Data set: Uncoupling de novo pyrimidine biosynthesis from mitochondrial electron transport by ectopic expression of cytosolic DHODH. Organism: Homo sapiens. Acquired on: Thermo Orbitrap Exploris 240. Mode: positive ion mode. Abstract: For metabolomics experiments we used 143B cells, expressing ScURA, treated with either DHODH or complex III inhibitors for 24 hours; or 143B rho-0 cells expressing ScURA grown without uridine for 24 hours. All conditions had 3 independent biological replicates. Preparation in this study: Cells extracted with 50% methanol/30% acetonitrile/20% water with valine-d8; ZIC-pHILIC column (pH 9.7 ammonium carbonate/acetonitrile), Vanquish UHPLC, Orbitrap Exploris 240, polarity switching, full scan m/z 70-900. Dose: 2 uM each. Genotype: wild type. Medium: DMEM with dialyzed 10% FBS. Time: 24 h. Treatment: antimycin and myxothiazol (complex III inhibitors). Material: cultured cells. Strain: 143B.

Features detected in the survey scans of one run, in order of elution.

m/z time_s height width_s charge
259.021 598 8.2e5 10 1
502.003 598 5.4e5 11 1
299.014 598 4.6e5 10 1
779.428 598 3.1e5 39 -
277.032 598 2.5e5 9 -
137.983 598 1.3e5 8 -
418.963 598 9.7e4 9 -
294.059 598 9.6e4 9 -
682.708 598 8.4e4 16 -
688.056 598 6.2e4 8 -
142.939 599 2.9e5 14 -
775.426 599 1.9e5 10 -
252.977 599 9.8e4 7 -
257.932 599 7.9e4 10 -
248.022 599 6.1e4 5 -
133.028 599 5.9e4 6 -
262.888 600 1.9e5 12 -
318.903 600 8.7e4 16 -
218.975 600 8.4e4 14 -
387.948 600 6.4e4 8 -
289.981 601 4.0e5 13 1
723.932 601 1.2e5 29 -
387.957 601 1.0e5 16 -
466.880 601 6.3e4 9 -
363.948 601 6.0e4 7 -
444.032 602 7.3e5 15 1
215.016 602 1.4e5 12 -
775.714 602 9.7e4 16 -
290.978 602 9.6e4 14 -
331.007 603 1.0e5 12 -
466.014 604 1.8e5 15 -
310.009 605 6.6e4 10 -
164.128 606 1.1e5 35 -
845.370 606 6.0e4 9 -
262.897 607 6.8e4 12 -
243.026 608 1.9e5 11 -
775.355 608 1.7e5 22 -
218.984 608 1.4e5 31 -
362.985 609 2.9e5 14 -
723.731 609 1.4e5 26 -
857.270 609 1.2e5 7 -
857.471 609 1.2e5 55 -
225.016 609 7.3e4 10 -
240.925 609 6.4e4 13 -
384.967 610 1.1e5 9 -
606.085 611 4.4e5 10 1
341.003 611 3.3e5 17 -
775.498 611 2.2e5 14 -
628.067 611 1.3e5 9 -
237.955 611 5.9e4 28 -
483.992 612 3.1e5 10 -
505.974 612 8.7e4 10 -
185.128 613 4.9e5 15 2
775.641 613 1.4e5 12 -
724.066 613 9.5e4 21 -
769.516 613 8.4e4 16 -
789.213 613 6.8e4 11 -
705.223 613 1.7e5 24 -
834.765 614 8.7e4 13 -
705.390 615 1.5e5 10 -
189.160 616 7.0e5 11 1
705.307 616 1.6e5 30 -
769.334 616 1.4e5 16 -
834.920 616 1.3e5 10 -
834.997 616 1.3e5 13 -
769.425 616 1.1e5 30 -
739.637 616 8.5e4 15 -
834.843 617 1.2e5 38 -
845.226 617 1.0e5 21 -
835.074 617 1.0e5 12 -
857.671 617 9.8e4 10 -
371.014 617 8.5e4 12 -
777.033 617 8.0e4 30 -
723.530 617 6.5e4 7 -
723.798 618 1.4e5 11 -
769.243 618 1.3e5 32 -
739.824 618 1.3e5 11 -
655.144 618 1.2e5 7 -
448.024 618 1.1e5 11 -
705.474 618 9.3e4 29 -
179.128 618 8.5e4 13 -
789.145 618 7.4e4 22 -
678.749 618 6.6e4 16 -
611.179 619 7.0e5 7 1
284.197 619 4.3e5 273 -
344.049 619 4.3e5 9 1
148.060 619 4.1e5 9 -
288.083 619 2.1e5 9 -
842.036 619 2.0e5 7 -
357.250 619 1.8e5 14 -
504.039 619 1.8e5 10 -
835.149 619 1.7e5 3 -
539.163 619 1.6e5 10 -
788.812 619 1.4e5 13 -
289.067 619 1.3e5 9 -
526.021 619 1.2e5 12 -
768.969 619 1.1e5 9 -
362.013 619 9.8e4 9 -
841.534 619 7.8e4 25 -
882.879 619 7.1e4 8 -
